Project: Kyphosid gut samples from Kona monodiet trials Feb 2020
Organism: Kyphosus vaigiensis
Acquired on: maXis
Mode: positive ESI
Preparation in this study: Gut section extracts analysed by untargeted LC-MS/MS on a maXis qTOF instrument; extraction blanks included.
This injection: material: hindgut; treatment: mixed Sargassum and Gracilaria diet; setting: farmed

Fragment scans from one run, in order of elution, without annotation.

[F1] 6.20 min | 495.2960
184.0741	100
311.2578	24
104.1068	23
185.0759	6
312.2603	5
86.0963	4
124.9994	4
83.0855	4
476.3153	3
236.1528	3
196.0745	3
173.0232	3
98.9836	3
116.1102	3

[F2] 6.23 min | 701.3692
701.3713	100
539.3217	15
644.0103	8
437.1970	5
540.3199	4
699.3528	4

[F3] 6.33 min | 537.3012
537.3043	100
535.2876	23
459.3423	3
203.0522	2
441.3403	2

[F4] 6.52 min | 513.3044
513.3035	100
459.2522	11
511.1564	6
313.2756	4
104.1086	3
261.2220	2
243.2123	2
325.2701	2
437.2153	2
123.1185	2

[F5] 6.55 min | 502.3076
500.3945	100
502.3082	30
236.1504	7
144.1024	3
409.1744	2
198.9733	2
339.2560	2
339.2951	2
100.1140	1
409.1064	1
128.9548	1
499.3886	1

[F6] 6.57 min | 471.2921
471.2945	100
236.1475	18
313.2748	16
144.1021	7
385.1662	7

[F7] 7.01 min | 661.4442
661.4437	100
421.2281	2

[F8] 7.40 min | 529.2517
437.2038	100
198.9752	70
341.3066	37
529.2491	34
438.2111	23
342.3094	17
216.9845	7
155.0101	5
354.2984	5
124.9374	4
98.9826	3
455.2130	3
199.9824	3
173.0218	3

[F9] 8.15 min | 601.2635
601.2621	100
142.9388	13
521.3049	12
481.3182	5
200.9522	4
522.3132	3
147.0033	3
359.2521	2
198.9728	2
104.9913	2

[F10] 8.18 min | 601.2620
601.2643	100
142.9382	18
521.3022	17
200.9514	9
522.3150	6
481.3139	6
359.2561	5
104.9916	4
482.3163	3
523.3230	3
281.0632	3
429.2709	3

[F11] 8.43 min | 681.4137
681.4125	100
603.3796	20
527.3137	15
621.3928	10
184.0729	6
622.3859	6
467.2872	4
510.3073	3
505.2295	3
604.3815	3
468.2940	3
528.3147	2
435.2470	2
509.3063	2

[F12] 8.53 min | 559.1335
559.1314	100
198.9774	14
465.2367	11
184.8884	6
466.2328	4
216.9189	4
557.2812	4
301.2086	3

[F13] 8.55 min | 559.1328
559.1312	100
465.2364	40
198.9747	34
557.2870	22
466.2426	15
486.4343	6
184.8916	5

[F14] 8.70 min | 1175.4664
587.2294	100
589.2424	86
588.2335	37
590.2462	32
591.2532	6
592.2546	2

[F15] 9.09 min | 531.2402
531.2395	100
458.2533	9
184.8888	8
529.2249	8
459.2491	4
460.2598	4
444.2287	3
90.9765	3
283.2655	3
487.2502	3
461.2620	2
503.2461	2
443.2168	2
471.2226	2

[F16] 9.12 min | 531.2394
531.2394	100
529.2238	15
458.2465	8
184.8892	6
459.2552	5
460.2594	3
443.2280	3
444.2308	3
457.2421	3
456.2297	2
529.3990	2
503.2552	2
516.2097	2
486.2364	2

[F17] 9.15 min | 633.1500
633.1497	100
357.0688	3
355.0708	3
145.0490	2
285.0118	2
346.7920	2
287.0119	2
223.0615	2
300.0603	2
167.0602	2
360.0305	2

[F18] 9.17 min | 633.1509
633.1475	100
184.8954	4
284.8224	4
145.0482	3

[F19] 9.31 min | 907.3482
907.3516	100
836.6648	2
515.1920	2
446.7139	2

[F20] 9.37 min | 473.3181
361.1929	100
305.1314	43
249.0678	25
417.2570	25
362.1968	24
306.1371	8
471.3327	5
418.2543	5
162.9063	4
473.3159	4
284.8148	3
184.8884	3
363.2006	3

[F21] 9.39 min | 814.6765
264.2689	100
184.0737	84
616.6008	40
265.2709	25
634.6122	22
252.2713	18
617.6059	17
796.6708	15
618.6139	13
282.2812	13
635.6182	11
604.6059	10
797.6711	9
284.8148	8

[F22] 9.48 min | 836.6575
836.6580	100
184.0740	20
264.2683	8
642.6163	4
185.0769	4
252.2660	3
660.6359	2
284.8198	2
184.8907	2
282.2872	2
655.5674	2
653.6232	2
776.5876	2

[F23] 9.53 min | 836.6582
836.6582	100
184.0735	19
264.2720	5
282.2802	4
185.0756	3
642.6125	3
284.8148	3
653.6301	2
643.6323	2
300.2912	2
660.6343	2
671.6465	2
286.8128	1
822.6718	1

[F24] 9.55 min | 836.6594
836.6564	100
184.0741	18
264.2689	6
284.8114	3
185.0747	3
282.2800	3
653.5414	3
834.6531	2
653.6229	2
671.6338	2
642.6168	2
660.6339	2
252.2677	2

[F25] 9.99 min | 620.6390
540.0079	100
477.9907	44
558.0184	35
475.9932	23
393.9711	19
455.9860	19
331.9542	15
415.9767	14
413.9770	14
353.9553	9
289.9433	8
541.0112	8
457.9864	6
269.9380	6

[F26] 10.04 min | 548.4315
548.4257	100
320.2208	8
190.8993	6
80.9478	5
321.2324	5
545.4688	4

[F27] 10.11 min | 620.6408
540.0071	100
477.9890	43
558.0185	31
393.9705	21
475.9967	19
455.9864	18
331.9545	16
415.9787	12
413.9789	12
541.0090	11
351.9605	9
457.9828	7
352.9484	6
289.9450	5

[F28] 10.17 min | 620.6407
540.0067	100
477.9898	35
558.0189	35
475.9956	22
393.9687	22
455.9877	22
541.0090	14
413.9759	12
331.9526	11
415.9722	10
351.9598	8
478.9922	6
373.9686	6
125.9924	6

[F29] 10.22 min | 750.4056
709.3817	100
711.3795	57
710.3822	46
712.3837	18
284.8155	6
584.4225	6
80.9463	4
190.9028	3
713.3848	3
693.3558	3
352.8015	2
216.9215	2
184.8925	2
218.9183	2

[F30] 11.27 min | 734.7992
226.9517	100
158.9646	34
362.9249	15
691.5107	6
294.9362	6
90.9760	6
227.9562	4
430.9112	4
673.4941	4
200.9506	2
324.9024	2
363.9278	2
692.5105	2

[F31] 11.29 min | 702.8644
226.9525	100
158.9643	31
634.4087	17
362.9259	15
90.9770	8
294.9394	5
430.9126	5
635.4106	4
227.9534	4
200.9501	3
396.2184	3
228.9576	3
162.0514	2
363.9298	2

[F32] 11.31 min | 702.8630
226.9523	100
158.9639	25
634.4108	12
294.9412	7
362.9279	7
430.9143	5
635.4117	4
90.9748	4
227.9558	4
200.9525	2
228.9584	2
162.9993	2
328.0076	1

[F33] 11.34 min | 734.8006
226.9520	100
158.9641	29
90.9761	11
362.9267	11
294.9387	5
691.5051	5
227.9526	4
673.4936	4
200.9537	3
430.9092	2
692.5159	2
261.0739	1

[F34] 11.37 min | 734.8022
226.9520	100
158.9649	26
362.9270	13
90.9765	11
294.9392	8
227.9564	5
430.9129	4
200.9515	4
691.5093	3
673.4986	3
674.4941	3
244.9667	2
675.5042	2
363.9296	2

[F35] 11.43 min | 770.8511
226.9521	100
158.9649	22
362.9270	20
430.9143	13
294.9394	6
634.4135	5
90.9770	3
336.9246	3
200.9533	2
227.9532	2
700.6295	2
164.9200	2
498.8963	2
228.9562	1

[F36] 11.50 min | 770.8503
226.9521	100
362.9272	18
158.9649	16
430.9140	11
294.9370	9
90.9760	6
227.9565	3
634.4084	3
635.4113	3
228.9596	2
200.9526	2
364.9300	2
498.8980	2
162.0503	1

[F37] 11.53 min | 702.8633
226.9523	100
158.9648	27
362.9285	18
634.4110	9
90.9759	8
430.9134	7
294.9393	6
227.9542	5
635.4171	3
159.9673	3
200.9536	2
551.3380	1
396.2094	1

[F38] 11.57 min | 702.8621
226.9525	100
158.9645	27
362.9258	14
90.9764	8
294.9404	7
634.4116	6
430.9142	5
227.9550	4
635.4130	3
200.9519	2
295.9411	2

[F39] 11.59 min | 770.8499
226.9519	100
362.9272	20
158.9643	17
430.9130	10
294.9409	7
227.9541	5
90.9767	4
228.9543	2
634.4084	2
200.9504	1
498.9009	1

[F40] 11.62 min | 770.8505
226.9520	100
362.9258	24
430.9121	18
158.9641	16
294.9366	7
90.9757	5
634.4086	5
227.9552	4
363.9352	2
498.8997	2
228.9556	2
635.4095	1
298.0264	1
162.0483	1

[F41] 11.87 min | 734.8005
226.9523	100
158.9642	29
362.9264	13
90.9760	9
294.9393	6
430.9143	6
673.5045	6
227.9561	4
691.5054	4
692.5197	3
228.9549	2
256.9591	2
498.8958	2
674.5093	1

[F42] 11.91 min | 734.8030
226.9517	100
158.9642	27
362.9289	10
430.9135	8
90.9757	7
294.9364	5
691.5059	4
227.9548	3
673.4966	3
692.5131	2
674.5092	2
324.8971	2
566.8923	2
363.9388	1

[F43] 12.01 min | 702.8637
226.9524	100
158.9644	27
362.9271	14
90.9762	9
430.9136	6
294.9393	5
634.4113	4
227.9562	4
228.9576	2
635.4072	1
162.0499	1
363.9311	1

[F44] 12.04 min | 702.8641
226.9525	100
158.9645	30
362.9277	13
90.9760	7
430.9149	6
294.9380	6
227.9542	2
634.4062	2
228.9551	2
635.4111	1
159.9686	1

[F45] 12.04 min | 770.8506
226.9526	100
362.9273	25
158.9643	17
430.9135	15
294.9413	7
90.9761	4
227.9560	4
634.4117	3
498.9028	3
200.9535	2
566.8855	1

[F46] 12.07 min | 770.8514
226.9521	100
362.9274	27
158.9640	19
430.9150	15
294.9395	6
90.9765	4
227.9561	4
498.9025	3
363.9305	2
566.8855	2
431.9179	1
634.4113	1
228.9534	1
200.9525	1

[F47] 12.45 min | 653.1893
653.1901	100
200.9532	46
347.0953	36
226.9516	36
336.9291	27
158.9666	16
329.0880	14
310.9291	12
174.9536	12
404.9164	9
90.9764	6
242.9405	6
378.9130	6
472.9047	5
